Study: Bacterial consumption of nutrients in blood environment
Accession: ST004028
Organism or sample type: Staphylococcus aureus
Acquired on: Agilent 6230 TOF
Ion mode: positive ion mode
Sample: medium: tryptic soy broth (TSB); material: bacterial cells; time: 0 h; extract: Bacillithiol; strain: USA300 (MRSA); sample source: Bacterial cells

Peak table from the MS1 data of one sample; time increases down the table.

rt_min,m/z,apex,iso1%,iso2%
14.19,191.062,8.8e3,-,-
14.19,291.120,7.1e3,-,-
14.21,238.114,9.8e3,-,-
14.22,287.093,7.3e3,-,-
14.24,228.095,2.1e4,-,-
14.24,204.025,1.1e4,-,-
14.24,251.176,1.0e4,-,-
14.24,273.169,7.4e3,-,-
14.26,222.116,1.2e4,-,-
14.26,225.208,9.1e3,-,-
14.27,251.123,2.3e4,-,-
14.27,295.203,2.3e4,-,-
14.27,265.179,1.3e4,-,-
14.27,147.008,7.7e3,-,-
14.27,335.193,7.6e3,-,-
14.27,273.086,7.1e3,-,-
14.29,295.155,3.3e4,-,-
14.29,215.119,2.3e4,-,-
14.29,76.037,1.5e4,-,-
14.29,175.029,1.5e4,-,-
14.29,246.125,1.1e4,-,-
14.29,323.181,9.8e3,-,-
14.29,172.088,8.5e3,-,-
14.29,172.132,6.9e3,-,-
14.31,250.183,3.5e4,-,-
14.31,205.057,1.4e4,-,-
14.31,233.085,1.3e4,-,-
14.31,317.126,1.3e4,-,-
14.31,307.141,9.9e3,-,-
14.34,228.099,2.2e4,-,-
14.34,281.167,1.4e4,-,-
14.34,247.191,1.4e4,-,-
14.34,280.172,9.4e3,-,-
14.36,297.280,1.2e4,-,-
14.36,192.079,9.3e3,-,-
14.36,296.160,8.5e3,-,-
14.37,213.147,1.1e4,-,-
14.37,287.092,7.9e3,-,-
14.37,273.091,7.9e3,-,-
14.37,303.097,7.2e3,-,-
